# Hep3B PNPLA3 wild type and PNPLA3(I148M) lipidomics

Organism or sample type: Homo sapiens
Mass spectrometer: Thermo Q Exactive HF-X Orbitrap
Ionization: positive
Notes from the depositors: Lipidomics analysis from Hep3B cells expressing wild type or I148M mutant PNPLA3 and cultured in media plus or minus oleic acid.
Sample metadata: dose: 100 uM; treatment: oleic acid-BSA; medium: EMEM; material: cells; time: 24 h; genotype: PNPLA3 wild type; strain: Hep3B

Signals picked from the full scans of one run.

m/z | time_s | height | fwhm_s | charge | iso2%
1532.153 | 755 | 2.7e6 | 10 | - | -
651.534 | 756 | 4.7e6 | 8 | 1 | -
760.206 | 757 | 4.5e6 | 7 | 1 | -
1550.189 | 757 | 4.3e6 | 9 | - | -
1558.164 | 759 | 1.6e6 | 7 | - | -
781.179 | 760 | 5.6e6 | 8 | - | -
794.108 | 760 | 4.7e6 | 10 | - | -
795.122 | 760 | 1.5e6 | 6 | - | -
786.710 | 761 | 7.7e6 | 12 | 1 | -
692.522 | 761 | 6.9e6 | 9 | 1 | -
1177.883 | 761 | 2.8e6 | 8 | - | -
214.422 | 762 | 4.4e6 | 8 | - | -
302.794 | 762 | 1.7e6 | 11 | - | -
1952.983 | 763 | 1.7e6 | 5 | - | -
840.573 | 764 | 4.1e6 | 10 | 1 | -
787.493 | 764 | 3.9e6 | 16 | - | -
631.566 | 764 | 3.2e6 | 7 | - | -
908.623 | 764 | 2.5e6 | 4 | - | -
1571.179 | 764 | 2.5e6 | 21 | - | -
797.588 | 764 | 2.3e6 | 4 | - | -
762.549 | 764 | 1.8e6 | 11 | - | -
1595.177 | 764 | 1.4e6 | 7 | - | -
1478.115 | 765 | 7.6e6 | 11 | 1 | -
788.018 | 765 | 2.2e6 | 10 | - | -
757.621 | 766 | 7.2e6 | 10 | 1 | -
786.442 | 766 | 3.6e6 | 21 | - | -
824.555 | 766 | 1.7e6 | 18 | - | -
891.594 | 766 | 1.6e6 | 7 | - | -
865.579 | 766 | 3.1e6 | 7 | - | -
786.986 | 766 | 2.6e6 | 13 | - | -
740.519 | 766 | 2.4e6 | 8 | - | -
787.195 | 766 | 2.0e6 | 14 | - | -
806.074 | 766 | 1.9e6 | 7 | - | -
890.588 | 766 | 1.8e6 | 4 | - | -
1436.067 | 767 | 4.5e6 | 8 | 1 | -
798.093 | 767 | 2.0e6 | 8 | - | -
814.558 | 768 | 2.4e6 | 11 | 1 | -
756.552 | 769 | 2.9e6 | 9 | - | -
786.783 | 769 | 2.5e6 | 7 | - | -
1000.901 | 769 | 1.9e6 | 3 | - | -
1622.209 | 769 | 1.6e6 | 13 | 1 | -
787.020 | 770 | 1.9e6 | 8 | - | -
1528.123 | 770 | 1.6e6 | 6 | - | -
839.625 | 770 | 1.6e6 | 7 | - | -
1889.410 | 770 | 1.5e6 | 6 | - | -
738.646 | 772 | 1.8e6 | 9 | - | -
1596.192 | 773 | 5.4e6 | 14 | 1 | 52
1892.897 | 773 | 1.1e6 | 5 | - | -
750.526 | 773 | 2.9e6 | 8 | - | -
1510.087 | 773 | 2.0e6 | 4 | - | -
1881.394 | 773 | 1.6e6 | 5 | 2 | -
739.644 | 773 | 1.5e6 | 6 | - | -
864.636 | 774 | 1.1e6 | 7 | - | -
1553.134 | 774 | 1.0e6 | 7 | - | -
738.654 | 775 | 2.8e6 | 6 | - | -
1488.990 | 775 | 1.2e6 | 3 | - | -
764.542 | 776 | 5.6e6 | 10 | 1 | -
579.534 | 776 | 1.3e6 | 10 | - | -
751.540 | 776 | 1.2e6 | 7 | - | -
863.634 | 777 | 2.9e6 | 32 | - | -
1570.174 | 777 | 2.4e6 | 23 | - | -
1540.116 | 778 | 3.7e6 | 12 | 1 | -
1000.900 | 778 | 2.0e6 | 8 | 1 | -
654.552 | 778 | 1.7e6 | 16 | - | -
800.615 | 779 | 3.5e6 | 10 | 1 | -
793.088 | 779 | 3.3e6 | 21 | - | -
1005.855 | 779 | 2.3e6 | 4 | - | -
1604.162 | 779 | 1.5e6 | 16 | - | -
1599.210 | 779 | 1.2e6 | 17 | - | -
1916.890 | 779 | 1.2e6 | 7 | 1 | -
1562.114 | 779 | 6.7e6 | 11 | 1 | -
732.588 | 779 | 1.1e6 | 3 | - | -
1534.096 | 780 | 2.2e6 | 5 | 1 | -
1929.897 | 780 | 2.1e6 | 5 | 1 | 93
768.155 | 780 | 1.4e6 | 7 | - | -
1908.382 | 780 | 1.1e6 | 7 | - | -
1917.395 | 780 | 1.1e6 | 10 | - | -
816.576 | 781 | 7.1e6 | 28 | - | -
1578.148 | 781 | 4.3e6 | 10 | 1 | -
1920.376 | 781 | 2.0e6 | 4 | 2 | -
1930.402 | 781 | 1.9e6 | 5 | - | -
1931.378 | 781 | 1.7e6 | 6 | - | -
1605.165 | 781 | 1.4e6 | 10 | - | -
341.304 | 781 | 1.3e6 | 9 | - | -
762.366 | 782 | 4.6e6 | 9 | - | -
763.354 | 782 | 2.3e6 | 8 | - | -
806.504 | 782 | 1.4e6 | 8 | - | -
1502.113 | 782 | 1.3e6 | 11 | - | -
734.530 | 782 | 8.5e5 | 11 | - | -
963.905 | 783 | 4.9e6 | 10 | 1 | 21
774.816 | 783 | 4.1e6 | 9 | - | -
775.834 | 783 | 1.8e6 | 9 | - | -
768.175 | 783 | 1.6e6 | 6 | - | -
1542.141 | 783 | 9.2e5 | 14 | - | -
769.427 | 783 | 9.0e5 | 6 | - | -
1942.887 | 784 | 1.2e6 | 5 | - | -
1486.082 | 785 | 2.1e6 | 10 | 1 | -
1517.132 | 785 | 7.1e5 | 6 | - | -
653.549 | 785 | 3.6e6 | 7 | - | -
1564.122 | 785 | 3.0e6 | 12 | 1 | -
